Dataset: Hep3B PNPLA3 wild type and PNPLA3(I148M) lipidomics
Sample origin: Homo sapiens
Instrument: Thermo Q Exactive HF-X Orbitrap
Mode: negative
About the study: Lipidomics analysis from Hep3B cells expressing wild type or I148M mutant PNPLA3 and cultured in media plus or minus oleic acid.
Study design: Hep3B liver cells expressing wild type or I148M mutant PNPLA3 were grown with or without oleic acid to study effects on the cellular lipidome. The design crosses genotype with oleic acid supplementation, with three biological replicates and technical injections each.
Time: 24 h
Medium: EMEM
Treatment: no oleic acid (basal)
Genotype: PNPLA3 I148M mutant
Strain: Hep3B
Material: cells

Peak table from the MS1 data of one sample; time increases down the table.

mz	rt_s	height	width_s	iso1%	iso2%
533.2920	357	4.8e4	7	40	-
622.4092	363	6.6e4	19	41	-
596.3936	364	2.3e5	14	30	-
534.3567	364	2.6e5	8	31	-
300.0965	369	2.0e5	202	-	-
735.5823	370	2.1e5	28	-	-
811.5826	371	9.5e4	19	51	-
764.6072	371	6.6e4	27	29	22
795.6359	371	4.7e4	18	-	-
716.6167	371	4.2e4	19	-	-
859.5880	372	3.2e5	18	67	22
742.6324	372	1.1e5	32	55	20
743.5951	373	6.1e4	16	-	-
760.5856	374	4.4e4	17	52	-
737.5806	375	8.0e4	19	54	-
715.6134	375	8.0e4	18	-	-
840.6223	375	5.1e4	17	49	-
446.3766	376	9.0e4	10	42	-
727.6488	376	3.9e4	17	-	-
839.6192	377	8.6e4	17	-	-
467.2143	380	6.8e4	7	42	-
581.2074	380	5.6e4	8	46	-
407.2476	387	5.1e4	9	26	-
747.6173	390	1.5e5	75	-	-
212.9646	400	4.1e4	79	-	-
580.3984	401	4.4e4	13	-	-
327.2905	409	4.0e4	6	-	-
548.3724	410	4.6e4	7	45	-
494.3622	414	1.3e5	11	25	-
582.4141	414	8.7e4	14	37	-
839.4882	420	9.5e4	5	47	-
742.6324	425	1.8e5	12	-	-
520.9101	425	1.1e5	13	-	-
773.6423	425	5.2e4	31	-	-
857.5725	425	4.8e4	12	41	-
758.5880	425	4.1e4	11	-	-
760.5861	426	5.5e4	16	-	-
1043.0514	427	5.8e4	19	-	-
1045.0666	427	4.6e4	17	-	-
430.0691	427	3.9e4	11	-	-
378.9185	428	1.2e5	12	-	-
294.9502	428	1.1e5	11	-	-
409.3114	428	1.0e5	12	24	-
715.6132	428	9.4e4	44	-	-
815.4878	428	8.4e4	5	63	-
743.6360	428	8.3e4	11	26	-
264.9344	428	7.8e4	11	-	-
207.0884	428	5.4e4	13	-	-
839.6190	429	2.3e5	10	61	57
811.5826	429	1.8e5	10	49	-
309.2800	429	1.5e5	6	23	-
283.2644	429	1.5e5	7	22	-
383.1897	429	1.1e5	9	21	-
399.1845	429	9.2e4	8	-	-
473.2827	429	8.0e4	5	27	-
214.3766	429	6.0e4	11	-	-
481.3324	429	4.4e4	9	-	-
221.1544	429	4.4e4	6	-	-
425.2006	429	4.2e4	6	-	-
735.5822	430	2.8e5	53	50	33
232.9864	430	1.5e5	12	-	-
316.9478	430	1.2e5	12	-	-
514.8930	430	1.1e5	9	-	-
446.9058	430	1.1e5	12	-	-
452.9228	430	7.5e4	11	-	-
582.8807	430	7.0e4	12	-	-
743.5952	430	6.7e4	48	70	-
588.8979	430	4.9e4	14	-	-
300.9754	430	4.8e4	10	-	-
650.8684	430	4.3e4	13	-	-
344.9791	430	4.1e4	16	-	-
661.4395	431	1.0e5	6	53	-
368.9616	431	8.3e4	12	-	-
362.9416	431	4.2e4	11	-	-
661.3935	437	3.9e4	7	42	-
593.4062	438	1.3e5	8	29	-
299.9191	439	1.4e5	5	-	-
216.8792	439	9.7e4	6	-	-
232.9307	439	9.3e4	5	-	-
224.8799	439	7.3e4	120	-	-
221.8785	439	7.0e4	12	-	-
367.9066	439	4.5e4	6	-	-
691.5037	442	8.4e4	12	40	-
765.4718	444	2.3e5	6	46	-
773.6420	448	4.5e4	27	-	-
766.5247	449	5.4e4	14	-	-
758.5882	449	4.1e4	16	-	-
933.4907	450	1.3e5	6	88	22
841.6284	450	1.2e5	14	40	-
1001.4779	450	6.1e4	6	74	-
716.6170	450	4.8e4	8	-	-
1069.4641	450	4.2e4	7	44	-
212.9105	451	1.8e5	182	-	-
795.6360	451	7.2e4	11	-	-
691.4558	451	6.3e4	6	48	-
214.3736	452	4.3e4	17	-	-
227.9816	452	3.9e4	10	-	-
853.4883	453	6.1e4	6	-	-
816.5403	454	7.7e4	10	52	-
650.4407	455	2.0e5	14	34	-
429.3377	455	5.7e4	8	37	-
630.3753	455	4.0e4	6	-	-
717.5196	456	2.3e5	11	45	10
859.4760	456	5.1e4	7	52	-
506.3616	457	7.3e4	8	37	-
694.4671	459	1.5e5	17	40	-
858.5487	460	6.4e4	12	-	-
717.4719	464	1.8e5	13	50	13
624.4248	464	7.7e4	13	36	-
841.5033	466	1.7e5	7	64	-
867.5186	472	2.5e5	7	58	18
901.5452	472	4.6e4	7	67	-
843.5184	477	2.1e5	7	48	18
776.4995	486	3.7e5	6	44	30
879.5035	486	8.1e4	7	52	-
297.0591	486	4.3e4	68	-	-
705.5193	488	1.4e5	11	45	-
782.5342	488	5.9e4	7	56	-
903.5593	490	5.6e4	6	64	-
901.5456	491	9.7e4	7	51	-
767.4876	492	4.3e4	9	65	-
829.4883	494	1.8e5	5	43	13
805.5030	495	3.8e5	8	55	15
842.5558	496	2.6e5	19	45	26
866.5557	496	7.7e4	14	45	-
228.9055	497	3.3e5	99	-	-
766.5249	497	4.3e4	9	43	-
843.5184	498	1.4e5	19	55	-
210.9688	501	5.3e4	117	-	-
902.5485	501	4.0e4	11	-	-
743.4877	502	1.4e5	26	55	17
896.5456	502	7.2e4	12	54	23
735.5305	502	6.4e4	12	37	-
805.4870	502	1.2e5	6	-	-
754.5034	502	8.0e4	10	39	-
778.5026	502	6.7e4	11	61	-
690.4509	503	7.4e4	6	-	-
731.4886	503	7.2e4	12	63	-
691.4554	504	9.0e4	9	39	-
763.5613	505	9.8e4	17	52	16
721.4861	505	8.4e4	26	35	-
816.5393	505	5.2e4	8	39	-
818.5549	505	4.0e4	9	59	-
845.5730	506	4.0e4	15	-	-
868.5709	507	9.7e4	36	55	-
1082.6495	507	5.9e4	5	59	22
820.5707	507	5.5e4	12	65	-
1269.7322	508	1.4e5	6	66	30
708.4837	508	6.3e4	9	-	-
804.5194	508	6.0e4	9	-	-
229.9055	508	5.0e4	56	-	-
704.4514	508	4.3e4	17	35	-
576.4034	508	4.0e4	6	-	-
780.5188	509	1.4e5	12	48	-
771.5064	509	4.1e4	29	-	-
731.5349	511	1.1e5	18	42	-
769.5043	511	2.4e5	14	52	-
520.3771	512	2.8e5	10	36	-
864.5010	512	6.7e4	11	49	-
945.2029	513	6.6e4	6	77	57
492.3823	513	4.5e4	8	38	-
1040.6378	514	1.4e5	7	62	-
920.5958	514	1.1e5	7	51	15
355.3218	514	6.7e4	7	-	-
764.4995	514	5.9e4	7	-	-
780.4798	514	4.2e4	8	-	-
717.4719	516	2.6e5	6	35	-
805.4874	516	6.9e4	10	-	-
761.5455	517	3.4e5	9	49	-
734.5006	517	8.0e4	7	37	-
348.9540	517	7.3e4	32	-	-
730.4669	519	4.0e4	13	-	-
550.3881	521	9.9e4	8	37	-
872.5446	521	1.2e5	11	-	-
1370.7796	521	1.1e5	6	80	44
329.0326	523	1.9e5	107	-	-
693.4712	523	1.7e5	6	36	-
869.5338	523	1.4e5	11	68	18
890.5167	523	1.1e5	14	67	-
522.3927	523	9.8e4	8	48	-
359.0709	523	5.1e4	40	-	-
901.5444	523	1.4e5	6	61	-
762.5084	523	8.7e4	8	-	-
401.0826	523	4.7e4	17	-	-
234.9292	523	4.6e4	25	-	-
873.5479	524	7.5e4	10	-	-
691.5552	524	6.5e4	24	-	-
757.5017	524	5.9e4	9	-	-
842.5553	525	1.8e5	10	-	-
666.4508	526	1.2e5	7	47	-
861.4907	526	1.0e5	6	75	-
236.9298	526	7.7e4	21	-	-
594.4351	526	6.4e4	10	-	-
958.5040	526	5.2e4	16	-	-
610.4452	527	1.9e5	16	45	-
718.5743	527	1.4e5	25	-	-
929.4772	527	5.3e4	5	-	-
219.8783	528	9.4e4	102	-	-
831.5067	528	8.2e4	8	-	-
938.4388	528	6.0e4	5	-	-
